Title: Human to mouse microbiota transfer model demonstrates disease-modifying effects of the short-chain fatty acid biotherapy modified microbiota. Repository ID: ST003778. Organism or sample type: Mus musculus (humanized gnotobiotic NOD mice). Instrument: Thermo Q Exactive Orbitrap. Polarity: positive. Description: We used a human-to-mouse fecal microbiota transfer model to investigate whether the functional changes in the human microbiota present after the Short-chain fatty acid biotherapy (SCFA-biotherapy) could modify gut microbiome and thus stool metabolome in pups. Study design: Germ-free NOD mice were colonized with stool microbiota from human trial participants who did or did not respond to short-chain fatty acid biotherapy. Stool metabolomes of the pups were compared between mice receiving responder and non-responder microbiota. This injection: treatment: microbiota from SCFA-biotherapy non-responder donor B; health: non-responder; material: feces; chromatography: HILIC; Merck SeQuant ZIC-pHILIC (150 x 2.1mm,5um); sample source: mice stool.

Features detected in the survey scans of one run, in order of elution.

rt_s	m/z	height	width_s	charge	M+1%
704	298.1412	1.7e6	17	-	-
704	265.6567	1.4e6	21	-	-
705	470.1883	3.7e6	21	-	-
706	337.1610	2.9e6	16	-	-
706	336.1290	1.6e6	31	-	-
707	127.0505	4.0e6	17	-	-
707	418.2303	1.7e6	33	-	-
707	413.1924	1.2e6	16	-	-
708	177.0876	2.6e6	27	-	-
708	351.1767	2.4e6	16	-	-
708	206.0450	1.6e6	35	-	-
708	456.1487	1.5e6	56	-	-
708	341.2631	1.2e6	47	-	-
709	379.1984	3.5e6	16	1	30
709	184.1086	2.8e6	16	-	-
709	300.1061	2.5e6	27	-	-
709	229.1189	1.8e6	32	-	-
710	362.1441	2.4e6	38	-	-
710	314.1443	2.0e6	38	-	-
710	499.2041	1.7e6	46	-	-
710	373.1604	1.5e6	41	-	-
710	310.0913	1.4e6	29	-	-
710	261.1292	1.1e6	41	-	-
711	346.1116	3.7e6	20	-	-
711	319.1505	3.5e6	25	-	-
711	267.0978	1.2e6	26	-	-
712	279.1083	3.1e6	20	-	-
712	202.1193	2.9e6	16	-	-
712	227.1144	1.8e6	21	-	-
712	331.1294	1.3e6	40	-	-
712	192.1237	1.2e6	13	-	-
712	392.1559	1.1e6	48	-	-
713	184.0720	6.3e6	24	-	-
713	331.1622	5.4e6	25	1	16
713	288.2039	2.5e6	26	-	-
713	222.0549	2.0e6	14	-	-
713	198.1243	1.8e6	15	-	-
713	345.1373	1.4e6	31	-	-
714	404.1666	1.5e6	28	-	-
714	227.0646	1.5e6	13	-	-
714	228.0985	4.3e6	21	-	-
714	266.0758	4.2e6	15	-	-
714	146.0816	1.9e6	47	-	-
715	258.1337	3.2e6	21	-	-
715	355.1491	2.9e6	19	-	-
715	294.1077	1.4e6	26	-	-
716	324.1304	3.9e6	84	-	-
716	313.1526	2.9e6	15	-	-
716	234.0436	1.3e6	19	-	-
716	341.1334	1.1e6	28	-	-
717	238.0715	4.2e6	26	-	-
717	261.0957	2.7e6	30	-	-
717	336.0673	1.7e6	22	-	-
717	417.1863	1.4e6	10	-	-
718	273.1076	3.7e6	32	-	-
718	257.1134	3.1e6	18	-	-
718	230.1392	2.0e6	24	-	-
718	209.1397	1.9e6	16	-	-
718	301.1384	1.5e6	27	-	-
718	401.1666	1.4e6	40	-	-
719	173.0427	5.8e6	24	-	-
719	240.0733	3.9e6	16	-	-
719	427.1836	3.0e6	21	-	-
719	264.1449	2.0e6	27	-	-
719	386.1478	1.5e6	12	-	-
719	416.2623	1.4e6	15	-	-
720	281.1506	2.5e6	28	-	-
720	218.1391	2.0e6	29	-	-
720	293.1497	1.2e6	21	-	-
721	331.2220	1.2e6	10	-	-
723	285.0546	2.6e6	13	-	-
723	144.0771	2.6e6	14	-	-
723	217.1553	2.5e6	16	-	-
723	323.6534	1.8e6	16	-	-
723	276.0711	1.7e6	15	-	-
723	428.1797	1.3e6	21	-	-
725	211.0720	5.0e6	18	-	-
725	347.1249	3.2e6	30	-	-
725	260.1974	2.4e6	20	-	-
726	304.1377	4.9e6	23	-	-
726	168.0660	4.8e6	15	-	-
726	187.0720	3.9e6	15	-	-
726	318.1677	2.4e6	23	-	-
726	246.0613	1.4e6	14	-	-
727	164.0923	5.1e6	20	-	-
727	170.0929	5.1e6	16	-	-
727	196.0612	4.2e6	30	-	-
727	363.1410	3.7e6	15	-	-
727	213.1240	2.9e6	43	-	-
727	380.1823	1.7e6	20	-	-
727	204.0984	1.7e6	33	-	-
727	211.1448	1.5e6	17	-	-
727	164.0459	1.3e6	19	-	-
727	300.1206	1.1e6	29	-	-
728	646.2991	1.2e6	15	-	-
728	247.1124	1.1e6	17	-	-
729	374.0415	1.9e6	13	-	-
729	195.0770	1.2e6	29	-	-
730	287.1605	2.4e6	16	-	-
730	247.0800	1.4e6	44	-	-
731	204.1237	5.5e6	28	-	-
731	235.1085	1.8e6	15	-	-
731	412.1731	1.6e6	26	-	-
731	328.1046	1.5e6	27	-	-
732	203.1033	5.3e6	20	-	-
732	411.0574	2.2e6	49	-	-
732	228.0333	1.7e6	24	-	-
734	379.2084	2.7e6	22	-	-
734	397.1359	2.5e6	19	-	-
734	231.0977	2.1e6	16	-	-
734	271.1412	2.1e6	17	-	-
734	306.1556	1.6e6	25	-	-
734	355.1627	1.4e6	25	-	-
735	184.1086	2.5e6	19	-	-
735	341.1472	2.1e6	15	-	-
735	423.1752	1.2e6	5	-	-
735	406.1020	5.7e6	54	1	17
735	276.1084	3.7e6	26	-	-
735	338.1453	2.3e6	31	-	-
735	425.1774	1.4e6	16	-	-
736	286.1427	3.0e6	15	1	16
736	367.1714	1.6e6	24	-	-
736	147.0768	1.5e6	17	-	-
737	233.0638	4.3e6	20	-	-
737	461.1750	1.7e6	18	-	-
737	317.0846	1.7e6	55	-	-
737	374.2396	1.4e6	18	-	-
737	373.1717	1.2e6	15	-	-
738	388.2558	1.6e6	14	-	-
738	339.1168	1.5e6	31	-	-
739	162.0766	5.8e6	26	-	-
739	241.1300	4.7e6	16	-	-
739	357.1794	3.9e6	31	-	-
739	254.1503	3.1e6	16	-	-
739	513.1016	1.9e6	21	-	-
739	371.1936	1.4e6	18	-	-
739	193.0714	1.4e6	15	-	-
740	203.1397	3.5e6	15	-	-
740	289.1533	3.5e6	18	-	-
740	194.1030	2.0e6	26	-	-
740	291.1191	1.8e6	27	-	-
740	383.0435	1.7e6	22	-	-
740	535.0837	1.2e6	15	-	-
741	258.0974	4.6e6	34	-	-
741	280.1048	3.4e6	51	-	-
741	439.1934	2.5e6	21	-	-
741	224.1288	1.7e6	18	-	-
741	442.1927	1.6e6	21	-	-
741	263.1122	1.2e6	15	-	-
741	302.1223	1.2e6	49	-	-
742	409.1816	3.3e6	15	-	-
743	411.1388	1.3e6	31	-	-
743	247.1409	1.3e6	16	-	-
744	340.1613	1.7e6	28	-	-
745	234.1342	3.5e6	18	-	-
745	248.1498	1.4e6	37	-	-
745	193.0902	4.1e6	30	2	27
745	371.1435	2.9e6	22	-	-
745	413.1552	2.2e6	29	-	-
745	317.1347	1.5e6	21	-	-
745	425.2405	1.3e6	15	-	-
746	299.1218	5.7e6	25	-	-
746	216.1236	4.1e6	15	-	-
746	191.1114	1.9e6	38	-	-
746	131.0819	1.3e6	15	-	-
747	211.1062	4.1e6	15	-	-
747	402.1518	2.2e6	17	-	-
747	262.0926	1.7e6	37	-	-
748	258.1339	4.9e6	19	-	-
748	152.0571	4.3e6	19	-	-
748	345.1645	2.4e6	15	-	-
748	253.1553	1.5e6	13	-	-
749	148.0971	3.7e6	22	-	-
749	328.1389	3.7e6	18	1	26
749	341.1343	2.0e6	23	-	-
749	220.0822	1.7e6	16	-	-
749	323.1606	1.7e6	27	-	-
749	229.0816	1.2e6	24	-	-
749	344.0952	1.1e6	43	-	-
750	240.1235	5.0e6	17	-	-
750	214.0717	3.3e6	43	-	-
750	260.0755	1.7e6	22	-	-
751	343.1631	4.3e6	18	-	-
751	201.0877	2.5e6	55	-	-
751	202.0950	1.4e6	23	-	-
752	304.1029	2.9e6	74	-	-
752	294.1195	2.8e6	38	-	-
752	370.1117	1.7e6	17	-	-
753	359.1628	2.5e6	14	-	-
753	271.1016	2.4e6	24	-	-
753	348.1277	1.8e6	19	-	-
753	340.1240	1.3e6	28	-	-
754	238.0927	3.2e6	18	-	-
754	273.0019	2.3e6	15	-	-
755	407.1661	2.3e6	14	-	-
755	316.1014	2.0e6	29	-	-
755	313.1763	1.2e6	74	-	-
755	116.0866	5.2e6	14	-	-
755	236.1134	3.1e6	29	-	-
755	307.0915	2.3e6	16	-	-
